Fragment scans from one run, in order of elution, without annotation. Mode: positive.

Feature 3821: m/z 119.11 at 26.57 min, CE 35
60.02:19 68.99:72 78.01:5 84.04:3 88.15:4 91.06:40 96.54:3 98.32:83 100.40:3 101.08:6 106.33:10 107.36:52 110.03:100 110.67:7 116.00:9 118.87:35

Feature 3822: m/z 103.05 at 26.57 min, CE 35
59.94:80 81.86:100 90.68:72 99.76:4

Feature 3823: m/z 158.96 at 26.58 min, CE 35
90.90:14 96.89:100 107.13:6 113.01:9 114.03:4 114.89:21 117.00:10 117.92:16 128.94:10 131.12:4 138.26:7 141.12:3 146.79:4 147.50:3 149.87:5

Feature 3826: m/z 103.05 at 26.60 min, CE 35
81.52:100 90.33:30

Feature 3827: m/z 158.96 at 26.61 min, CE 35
71.98:3 90.96:16 96.89:100 107.03:4 112.95:8 114.10:5 114.98:18 116.94:12 117.90:18 128.99:12 130.97:7 138.22:5 141.24:4 147.21:9 150.13:3

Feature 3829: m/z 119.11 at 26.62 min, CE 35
60.01:10 68.99:68 75.17:3 86.81:3 91.01:27 97.17:4 98.46:79 99.16:7 100.26:3 101.99:4 107.35:61 108.11:3 110.04:100 111.04:3 112.39:4 116.45:4 118.86:31

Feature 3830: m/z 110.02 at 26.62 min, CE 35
89.46:100 98.38:60

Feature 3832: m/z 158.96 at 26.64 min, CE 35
90.93:6 96.96:36 106.96:49 112.96:3 114.00:4 114.99:8 116.20:6 116.92:100 117.95:7 128.95:4 137.40:8 138.38:5 141.08:5 146.21:5 147.24:4

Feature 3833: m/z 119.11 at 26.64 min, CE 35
60.01:16 68.99:78 77.96:3 79.34:4 80.70:4 84.35:3 85.04:4 86.96:3 90.01:6 91.04:23 98.33:78 99.02:4 107.27:51 108.00:5 110.13:100 113.13:9 119.01:41

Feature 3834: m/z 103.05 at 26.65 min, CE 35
59.90:80 81.81:100 90.69:66 99.31:4

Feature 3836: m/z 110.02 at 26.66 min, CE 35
89.50:100 98.44:59

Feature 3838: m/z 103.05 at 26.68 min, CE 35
81.50:100 90.37:40

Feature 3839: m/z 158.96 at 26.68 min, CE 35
91.02:17 97.02:100 100.97:4 107.01:6 108.00:3 112.91:8 114.14:3 115.03:21 116.99:9 117.94:13 129.01:10 131.13:8 137.96:5 138.61:4 140.97:5 146.79:4 149.80:3

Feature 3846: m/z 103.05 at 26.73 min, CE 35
59.96:70 81.80:100 90.71:59

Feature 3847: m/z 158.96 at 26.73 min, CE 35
90.96:14 97.01:100 106.94:6 113.00:7 114.19:5 115.04:20 117.14:12 117.98:12 128.97:12 131.10:6 138.18:6 141.08:4 146.84:6

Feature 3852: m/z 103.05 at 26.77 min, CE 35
59.98:63 81.83:100 90.76:49

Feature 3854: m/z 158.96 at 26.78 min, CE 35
91.03:18 96.93:100 106.97:5 112.98:9 114.05:4 114.99:19 116.93:9 117.93:13 128.94:9 131.15:4 138.20:7 141.07:4 146.87:7

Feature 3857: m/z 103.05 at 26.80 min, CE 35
59.99:68 81.83:100 90.74:47 99.87:4

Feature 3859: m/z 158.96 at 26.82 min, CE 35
90.93:14 96.92:100 106.91:6 113.05:8 115.00:23 116.99:13 117.98:15 129.01:12 131.06:7 138.24:7 146.85:3

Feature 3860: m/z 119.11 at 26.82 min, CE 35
60.03:17 69.06:52 81.15:3 91.00:37 98.42:100 99.33:7 101.04:5 104.76:4 106.02:5 107.23:55 108.03:6 109.33:5 110.01:65 116.64:3 118.85:17

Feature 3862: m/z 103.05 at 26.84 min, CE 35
81.50:100 90.41:57

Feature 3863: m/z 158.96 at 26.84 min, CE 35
72.00:4 90.89:15 96.97:100 107.04:5 108.06:3 112.92:7 114.10:3 114.97:21 116.94:11 117.99:15 128.87:11 131.01:7 137.99:6 138.63:3 141.13:4 146.94:4

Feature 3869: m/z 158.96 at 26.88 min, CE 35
91.00:16 96.98:100 106.95:7 112.97:10 113.98:3 115.00:19 117.02:12 117.98:14 128.90:12 131.10:4 138.01:4 138.69:6 141.07:3 146.96:5

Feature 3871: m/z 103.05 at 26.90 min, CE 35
59.90:69 81.88:100 90.72:65

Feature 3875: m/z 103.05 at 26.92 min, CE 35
59.91:84 81.82:100 82.55:3 90.74:57

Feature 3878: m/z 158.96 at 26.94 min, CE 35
72.06:3 90.88:15 97.00:100 101.08:4 106.98:6 112.99:10 113.97:5 115.00:18 117.01:10 118.04:16 129.00:15 130.99:5 138.44:9 141.16:5 146.74:3 147.62:4

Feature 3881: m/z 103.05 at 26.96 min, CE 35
59.92:90 81.82:100 90.68:59

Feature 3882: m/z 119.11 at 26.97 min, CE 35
60.07:21 69.03:100 75.09:4 77.03:3 86.92:5 91.07:55 96.45:3 97.26:5 98.36:86 98.99:11 100.83:8 105.00:7 106.86:27 107.61:48 109.99:73 118.84:45

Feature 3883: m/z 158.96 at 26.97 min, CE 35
72.09:5 90.89:30 96.95:100 100.95:4 106.93:5 112.94:8 113.99:4 114.95:20 117.00:12 117.96:13 129.03:14 131.13:8 138.01:4 141.15:3 147.27:3

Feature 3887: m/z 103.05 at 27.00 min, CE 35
59.93:100 81.82:94 90.74:53

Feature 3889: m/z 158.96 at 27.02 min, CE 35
90.96:19 96.90:100 106.99:5 112.88:9 114.17:6 115.06:21 116.96:10 117.95:14 128.99:11 131.10:5 138.15:5 141.06:6 147.56:3

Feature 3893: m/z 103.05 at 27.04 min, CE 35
59.93:100 81.83:96 82.48:4 90.75:68

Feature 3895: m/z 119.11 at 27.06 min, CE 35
59.98:17 69.06:88 70.50:4 77.19:3 78.04:9 91.07:57 96.91:9 98.38:100 99.14:9 101.02:12 105.93:8 107.30:61 107.96:6 109.92:93 110.55:4 116.11:13 118.85:52

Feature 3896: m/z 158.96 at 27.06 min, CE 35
72.02:3 90.97:16 96.99:100 107.04:6 112.90:9 114.02:5 115.01:21 116.94:7 118.02:12 128.94:14 130.95:9 137.95:4 138.61:4 140.96:4 147.18:9

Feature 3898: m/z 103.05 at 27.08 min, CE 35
81.52:100 90.33:49 90.99:3

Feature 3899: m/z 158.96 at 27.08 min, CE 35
72.02:5 91.02:28 96.92:100 106.97:6 113.02:10 114.07:5 115.03:18 116.94:10 117.90:15 129.04:15 131.11:7 138.13:7 140.96:5 147.18:5

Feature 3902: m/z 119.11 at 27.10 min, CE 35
60.00:17 69.05:100 70.14:3 72.30:3 74.68:3 78.05:5 91.00:25 94.16:7 98.34:72 99.13:4 106.32:7 107.33:41 109.99:67 116.19:5 118.97:24

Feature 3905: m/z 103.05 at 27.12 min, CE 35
59.96:100 81.81:69 82.45:3 90.73:52 99.99:3

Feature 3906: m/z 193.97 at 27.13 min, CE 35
58.00:9 134.98:48 151.08:5 152.40:18 153.05:100 162.17:10 165.08:3 165.99:10 170.84:5 173.48:4 175.51:6 176.17:16 177.12:6 182.12:6 185.21:3

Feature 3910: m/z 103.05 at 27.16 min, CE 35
81.49:100 90.39:58

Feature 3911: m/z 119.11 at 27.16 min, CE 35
59.98:18 69.07:68 75.11:7 77.05:4 78.04:5 86.99:6 91.09:36 98.36:100 99.13:9 100.39:5 101.04:4 107.36:85 108.30:4 110.01:90 112.91:4 115.92:16 116.88:5 119.09:27

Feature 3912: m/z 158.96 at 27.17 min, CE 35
72.09:4 90.99:18 96.90:100 100.88:3 106.97:6 112.93:7 114.04:3 115.01:19 117.02:10 118.01:12 128.99:12 131.03:5 137.95:4 141.14:5 146.87:4 147.60:3

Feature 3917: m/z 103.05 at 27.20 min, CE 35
60.00:100 81.87:97 82.55:4 90.70:60 91.59:4

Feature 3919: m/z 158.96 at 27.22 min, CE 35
90.96:16 96.92:100 106.89:6 113.05:9 114.11:6 115.04:17 116.91:10 117.99:14 129.00:11 131.09:6 138.04:5 138.68:3 141.17:5 147.22:6

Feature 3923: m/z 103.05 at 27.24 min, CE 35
59.93:77 81.85:100 90.73:50

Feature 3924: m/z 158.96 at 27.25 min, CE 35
72.00:4 91.00:14 96.91:100 106.98:5 112.91:8 114.11:6 114.93:19 116.96:9 118.02:15 128.86:9 131.08:8 138.24:8 146.94:4

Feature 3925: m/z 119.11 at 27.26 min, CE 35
59.93:33 69.01:100 87.12:3 88.16:4 91.06:22 97.91:39 98.54:87 101.21:5 105.11:6 106.19:6 107.20:82 107.98:9 109.97:82 110.83:3 116.19:10 118.92:61

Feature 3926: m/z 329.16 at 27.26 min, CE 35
113.10:8 185.11:8 217.25:6 253.19:6 254.63:10 255.36:8 267.28:6 268.36:10 273.31:27 276.60:6 281.31:6 285.07:33 287.42:10 288.41:12 289.71:27 295.12:8 299.32:6 302.18:9 303.62:6 307.85:5 313.17:100 316.44:11

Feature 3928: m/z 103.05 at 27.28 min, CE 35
81.48:100 90.31:50 90.97:4

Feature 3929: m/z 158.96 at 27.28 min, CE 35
90.99:18 96.90:100 106.99:6 112.96:8 114.16:4 114.99:18 116.97:8 118.00:18 128.99:12 131.09:6 138.29:10 140.93:6 149.87:3

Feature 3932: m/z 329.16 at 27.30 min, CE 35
111.02:6 175.07:7 197.25:9 203.36:9 217.43:9 252.93:6 255.38:12 261.38:8 268.12:6 271.28:8 272.35:12 273.28:24 275.36:6 285.04:29 288.40:11 289.27:11 290.11:31 295.20:18 303.42:10 307.64:8 313.24:100 317.37:8

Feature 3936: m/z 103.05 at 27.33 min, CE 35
60.06:79 81.77:100 82.54:3 90.73:72 99.75:6

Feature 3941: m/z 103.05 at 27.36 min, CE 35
60.02:83 81.87:100 82.52:3 90.31:13 90.95:42

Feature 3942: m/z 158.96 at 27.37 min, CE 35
72.05:3 90.97:13 96.90:100 100.85:4 107.05:6 112.94:10 114.21:5 115.04:17 116.97:13 118.00:13 128.96:13 131.08:4 138.17:9 141.05:4 146.80:4

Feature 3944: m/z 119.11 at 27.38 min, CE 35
60.07:14 69.05:79 77.02:5 77.81:4 85.07:4 88.21:3 91.07:43 98.35:100 99.17:6 100.94:7 102.06:12 103.70:4 105.80:10 107.22:72 108.09:6 110.06:85 114.96:4 116.38:13 118.87:28

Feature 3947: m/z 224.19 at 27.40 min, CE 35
182.33:6 182.99:28 195.17:4 196.22:18 201.04:4 207.09:100 208.17:3 209.21:20

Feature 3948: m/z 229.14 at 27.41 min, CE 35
95.06:3 108.12:8 147.24:4 151.14:5 171.11:6 173.10:4 183.05:13 186.96:14 187.92:19 193.23:10 201.13:7 208.36:5 211.11:100 212.02:12 216.69:3 217.37:4 229.09:9

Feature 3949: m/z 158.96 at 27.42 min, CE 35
72.05:4 91.01:15 96.91:100 106.95:7 112.91:9 114.11:4 114.94:20 116.97:8 117.95:14 128.95:12 131.11:8 138.07:7 147.24:5

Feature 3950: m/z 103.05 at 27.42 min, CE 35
59.93:100 81.80:89 90.66:59

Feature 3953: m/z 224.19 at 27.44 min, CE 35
182.87:19 195.20:3 196.18:9 207.07:100 209.26:10

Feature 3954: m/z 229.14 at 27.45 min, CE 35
77.03:4 108.04:5 135.26:5 148.05:6 155.11:3 169.05:4 171.05:5 183.12:14 186.94:9 187.98:19 193.05:6 200.78:3 201.43:3 208.38:10 211.06:100 212.17:8 217.03:4 220.39:4 229.21:9

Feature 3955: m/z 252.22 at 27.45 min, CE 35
196.22:11 207.13:100 209.39:3 210.26:32 211.13:7 223.24:15 224.20:35 228.92:3 234.25:11 235.21:4 237.29:10 252.12:4

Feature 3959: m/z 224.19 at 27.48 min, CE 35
183.00:10 196.16:8 207.13:100 209.21:7

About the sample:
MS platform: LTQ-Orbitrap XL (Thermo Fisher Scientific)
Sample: a blank or control run
Project: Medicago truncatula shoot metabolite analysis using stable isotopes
